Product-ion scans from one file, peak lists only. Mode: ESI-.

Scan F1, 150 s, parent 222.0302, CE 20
<peaks>
126.936	3
127.944	2
131.907	3
147.045	7
147.902	2
164.071	100
165.075	7
173.986	2
201.992	2
222.030	14
</peaks>

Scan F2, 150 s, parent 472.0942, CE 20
<peaks>
143.951	3
172.097	2
215.960	6
263.025	38
264.027	4
284.000	2
307.014	100
308.020	17
384.077	35
385.080	6
403.074	2
</peaks>

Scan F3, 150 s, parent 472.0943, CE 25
<peaks>
143.951	18
172.097	6
215.960	19
263.025	100
264.028	9
284.000	4
285.998	4
307.014	80
308.020	18
367.051	2
384.077	32
385.080	5
403.074	3
</peaks>

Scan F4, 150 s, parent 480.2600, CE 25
<peaks>
152.996	2
444.283	62
445.287	12
480.259	100
</peaks>

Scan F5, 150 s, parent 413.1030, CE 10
<peaks>
345.132	1
368.976	1
378.067	1
413.102	100
</peaks>

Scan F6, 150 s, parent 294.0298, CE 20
<peaks>
112.985	2
127.966	3
147.045	2
164.072	29
165.075	2
173.972	54
174.975	1
202.975	1
255.965	2
294.029	100
</peaks>

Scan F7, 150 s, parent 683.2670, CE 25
<peaks>
353.109	100
354.112	10
</peaks>

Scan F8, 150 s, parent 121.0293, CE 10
<peaks>
119.906	1
120.045	2
120.056	1
120.897	2
121.029	100
</peaks>

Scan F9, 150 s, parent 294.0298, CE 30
<peaks>
72.009	5
112.985	2
127.966	44
146.961	3
147.045	29
148.048	2
164.072	80
165.075	6
173.972	100
174.975	2
202.975	3
294.029	15
</peaks>

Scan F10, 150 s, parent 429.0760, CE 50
<peaks>
72.009	20
81.939	18
82.947	16
97.958	15
126.937	18
127.944	39
143.939	12
147.045	20
164.072	39
174.001	9
217.991	34
220.007	100
245.002	12
246.010	18
</peaks>

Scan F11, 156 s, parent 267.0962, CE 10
<peaks>
249.085	1
267.096	100
</peaks>

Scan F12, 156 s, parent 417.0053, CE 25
<peaks>
125.873	32
161.917	8
209.938	5
216.996	9
230.056	24
254.975	8
260.986	8
293.984	14
296.978	5
329.960	22
337.038	100
338.041	9
350.098	5
417.005	12
</peaks>

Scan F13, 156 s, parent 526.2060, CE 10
<peaks>
397.163	2
526.205	100
</peaks>

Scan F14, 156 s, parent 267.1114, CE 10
<peaks>
231.135	1
267.111	100
</peaks>

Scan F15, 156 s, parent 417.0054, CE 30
<peaks>
125.873	57
142.875	9
148.909	9
161.917	22
172.097	11
191.928	10
209.938	12
216.996	15
230.056	35
254.036	9
293.983	51
329.960	28
337.038	100
338.041	9
</peaks>

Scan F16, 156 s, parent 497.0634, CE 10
<peaks>
310.003	19
362.017	3
429.075	100
430.004	2
430.078	20
497.061	16
</peaks>

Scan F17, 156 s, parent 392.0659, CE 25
<peaks>
96.960	28
98.955	10
100.933	39
116.928	11
192.012	47
210.022	100
211.023	7
214.017	57
215.018	6
267.096	10
286.038	23
325.055	7
330.065	16
348.074	11
</peaks>

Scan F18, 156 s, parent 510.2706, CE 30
<peaks>
303.204	3
413.241	3
474.293	100
475.296	19
510.270	37
</peaks>

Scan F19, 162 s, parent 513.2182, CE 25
<peaks>
267.096	100
268.099	9
</peaks>

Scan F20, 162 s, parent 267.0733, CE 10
<peaks>
206.854	11
208.851	100
209.852	4
267.072	8
</peaks>

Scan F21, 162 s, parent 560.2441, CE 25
<peaks>
267.096	100
268.099	8
</peaks>

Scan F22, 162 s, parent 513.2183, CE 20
<peaks>
245.114	2
267.096	100
268.100	8
</peaks>

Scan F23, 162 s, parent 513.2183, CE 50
<peaks>
116.071	4
128.035	18
142.048	4
150.017	9
152.032	3
167.043	2
194.079	3
221.090	7
223.106	33
224.110	2
249.085	54
250.089	5
267.096	100
268.099	8
</peaks>

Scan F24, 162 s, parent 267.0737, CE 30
<peaks>
57.975	20
59.971	2
135.031	9
206.855	10
208.851	100
209.852	4
</peaks>

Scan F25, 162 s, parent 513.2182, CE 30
<peaks>
267.096	100
268.100	8
</peaks>

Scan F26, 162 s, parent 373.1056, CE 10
<peaks>
57.976	20
229.861	2
253.063	57
254.066	4
301.071	1
328.073	2
373.105	100
</peaks>

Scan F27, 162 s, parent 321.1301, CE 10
<peaks>
60.993	3
88.988	100
89.024	7
174.955	2
208.937	4
230.907	2
</peaks>

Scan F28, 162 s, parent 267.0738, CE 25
<peaks>
57.976	6
135.031	6
206.855	11
208.851	100
209.852	4
267.073	3
</peaks>

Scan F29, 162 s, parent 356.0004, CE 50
<peaks>
125.873	100
126.874	2
140.952	3
144.945	2
197.015	6
224.025	15
224.861	3
231.983	3
246.994	3
254.036	13
284.047	13
</peaks>

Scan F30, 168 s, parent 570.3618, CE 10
<peaks>
570.361	100
</peaks>

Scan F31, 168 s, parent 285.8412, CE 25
<peaks>
57.976	3
227.865	100
228.867	3
241.999	4
</peaks>

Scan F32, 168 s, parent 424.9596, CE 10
<peaks>
57.975	7
115.934	2
138.940	6
200.965	9
322.964	4
334.923	2
343.994	100
344.997	10
366.953	9
380.969	4
381.917	3
424.960	67
</peaks>

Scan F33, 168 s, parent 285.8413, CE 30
<peaks>
57.976	10
163.921	7
227.865	100
228.867	3
241.999	4
</peaks>

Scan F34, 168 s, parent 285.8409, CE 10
<peaks>
227.865	100
228.867	3
285.840	36
</peaks>

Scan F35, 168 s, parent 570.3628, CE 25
<peaks>
400.256	1
570.362	100
</peaks>

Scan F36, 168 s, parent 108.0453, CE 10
<peaks>
106.944	1
107.037	2
107.942	1
108.045	100
</peaks>

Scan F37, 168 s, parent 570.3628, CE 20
<peaks>
570.362	100
</peaks>

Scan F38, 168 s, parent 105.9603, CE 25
<peaks>
59.013	1
59.971	1
75.008	1
105.960	100
</peaks>

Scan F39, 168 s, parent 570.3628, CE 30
<peaks>
83.051	1
187.109	1
230.152	2
297.145	3
340.188	2
400.257	6
401.259	1
510.293	1
570.362	100
</peaks>

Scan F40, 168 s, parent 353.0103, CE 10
<peaks>
57.975	1
190.928	1
280.868	1
285.988	1
307.014	1
309.020	3
353.010	100
</peaks>

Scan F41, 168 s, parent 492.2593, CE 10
<peaks>
492.258	100
</peaks>

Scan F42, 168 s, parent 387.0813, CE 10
<peaks>
182.045	22
183.049	1
318.908	1
319.066	1
328.924	1
340.981	1
341.049	3
350.901	1
387.081	100
</peaks>

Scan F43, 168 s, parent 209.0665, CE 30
<peaks>
57.975	100
59.971	14
</peaks>

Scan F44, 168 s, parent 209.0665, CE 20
<peaks>
57.975	100
59.971	13
162.948	2
</peaks>

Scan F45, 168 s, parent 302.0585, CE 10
<peaks>
57.976	86
178.232	2
191.020	2
240.051	4
242.851	12
255.966	3
258.930	4
302.058	100
</peaks>

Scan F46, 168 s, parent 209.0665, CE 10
<peaks>
57.975	100
59.971	12
</peaks>

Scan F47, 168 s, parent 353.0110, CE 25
<peaks>
57.975	9
146.938	4
215.067	4
218.868	3
241.999	3
264.035	5
265.031	79
266.033	8
272.002	3
294.948	3
308.025	6
309.021	100
310.022	12
353.010	57
</peaks>

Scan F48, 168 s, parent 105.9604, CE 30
<peaks>
59.014	1
59.971	1
75.008	1
105.960	100
</peaks>

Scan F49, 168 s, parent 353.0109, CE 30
<peaks>
57.976	10
211.968	3
215.067	4
237.036	6
264.035	6
265.031	100
266.033	9
272.002	3
283.042	3
308.025	3
309.021	52
310.022	5
353.010	12
</peaks>

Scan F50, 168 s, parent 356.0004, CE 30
<peaks>
88.988	7
125.873	54
150.963	2
155.883	2
172.940	4
200.949	5
244.929	9
254.036	4
266.908	2
282.052	4
284.047	100
285.050	12
290.013	3
320.023	17
</peaks>

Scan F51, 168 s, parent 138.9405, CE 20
<peaks>
57.975	100
</peaks>

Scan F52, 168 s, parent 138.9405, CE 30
<peaks>
57.975	100
</peaks>

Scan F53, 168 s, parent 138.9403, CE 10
<peaks>
57.975	100
138.940	27
</peaks>

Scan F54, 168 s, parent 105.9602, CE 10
<peaks>
105.019	4
105.044	1
105.960	100
</peaks>

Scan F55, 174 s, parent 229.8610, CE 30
<peaks>
57.975	100
165.917	33
229.861	15
</peaks>

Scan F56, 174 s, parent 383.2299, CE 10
<peaks>
382.826	1
383.229	100
</peaks>

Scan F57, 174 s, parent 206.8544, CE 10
<peaks>
57.975	6
145.930	1
161.045	4
206.854	100
</peaks>

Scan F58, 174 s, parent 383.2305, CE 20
<peaks>
322.177	1
328.853	2
383.230	100
</peaks>

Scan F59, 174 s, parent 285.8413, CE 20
<peaks>
227.865	100
228.867	3
241.999	9
</peaks>

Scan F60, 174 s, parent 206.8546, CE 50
<peaks>
57.975	100
</peaks>

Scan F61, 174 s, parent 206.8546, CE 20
<peaks>
57.975	100
73.029	2
161.045	4
206.855	91
</peaks>

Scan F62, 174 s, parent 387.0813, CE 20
<peaks>
138.055	2
182.045	100
183.049	7
387.081	13
</peaks>

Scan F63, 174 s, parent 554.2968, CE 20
<peaks>
518.319	27
519.323	6
554.296	100
</peaks>

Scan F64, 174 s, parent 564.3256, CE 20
<peaks>
518.319	100
519.323	20
</peaks>

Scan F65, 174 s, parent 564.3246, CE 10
<peaks>
518.318	100
519.322	19
564.324	12
</peaks>

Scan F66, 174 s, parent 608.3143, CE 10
<peaks>
60.993	4
88.988	95
518.318	3
608.313	100
</peaks>

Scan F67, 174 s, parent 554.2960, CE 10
<peaks>
518.318	1
554.295	100
</peaks>

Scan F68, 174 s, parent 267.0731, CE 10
<peaks>
135.031	3
213.918	1
221.842	3
267.073	100
</peaks>

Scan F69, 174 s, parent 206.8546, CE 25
<peaks>
57.975	100
73.029	2
206.855	26
</peaks>

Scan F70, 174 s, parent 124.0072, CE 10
<peaks>
79.957	2
121.957	1
124.007	100
</peaks>

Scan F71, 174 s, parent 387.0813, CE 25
<peaks>
138.055	7
182.045	100
183.049	7
387.081	2
</peaks>

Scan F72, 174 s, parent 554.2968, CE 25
<peaks>
457.267	3
518.319	99
519.323	20
554.296	100
</peaks>

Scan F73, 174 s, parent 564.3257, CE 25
<peaks>
347.231	2
457.267	4
500.309	2
518.319	100
519.323	20
</peaks>

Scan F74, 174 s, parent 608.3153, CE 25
<peaks>
60.994	6
88.989	100
572.238	4
</peaks>

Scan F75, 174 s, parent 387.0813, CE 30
<peaks>
138.055	21
182.045	100
183.049	7
</peaks>

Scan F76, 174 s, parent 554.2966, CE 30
<peaks>
347.230	5
444.283	5
457.267	7
500.310	4
518.319	100
519.323	20
554.296	27
</peaks>

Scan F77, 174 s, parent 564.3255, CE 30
<peaks>
311.209	2
330.204	4
347.230	8
444.283	10
457.267	13
500.309	7
518.319	100
519.323	19
</peaks>

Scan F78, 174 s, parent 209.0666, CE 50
<peaks>
57.975	100
59.971	14
</peaks>

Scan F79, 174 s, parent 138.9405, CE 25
<peaks>
57.975	100
</peaks>

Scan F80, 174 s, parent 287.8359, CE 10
<peaks>
229.861	100
230.861	5
287.836	35
</peaks>

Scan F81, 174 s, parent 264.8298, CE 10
<peaks>
206.854	100
207.855	4
264.829	44
</peaks>

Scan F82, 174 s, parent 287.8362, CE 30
<peaks>
57.976	10
165.917	7
229.861	100
230.862	5
</peaks>

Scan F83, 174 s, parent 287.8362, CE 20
<peaks>
229.861	100
230.861	5
</peaks>

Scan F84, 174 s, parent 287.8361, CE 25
<peaks>
57.976	2
229.861	100
230.862	5
</peaks>

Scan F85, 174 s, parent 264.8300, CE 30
<peaks>
57.976	19
206.854	100
207.855	4
</peaks>

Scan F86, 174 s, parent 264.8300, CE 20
<peaks>
206.854	100
207.855	4
</peaks>

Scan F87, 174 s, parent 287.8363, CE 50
<peaks>
57.976	100
165.917	29
229.861	12
</peaks>

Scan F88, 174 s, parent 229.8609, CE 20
<peaks>
57.975	49
165.917	26
229.861	100
</peaks>

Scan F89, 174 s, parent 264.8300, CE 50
<peaks>
57.976	100
206.855	9
</peaks>

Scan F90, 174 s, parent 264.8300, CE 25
<peaks>
57.976	5
206.854	100
207.855	4
</peaks>

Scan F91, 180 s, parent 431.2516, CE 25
<peaks>
250.013	2
304.188	1
413.240	1
431.251	100
</peaks>

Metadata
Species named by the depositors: Homo sapiens
Data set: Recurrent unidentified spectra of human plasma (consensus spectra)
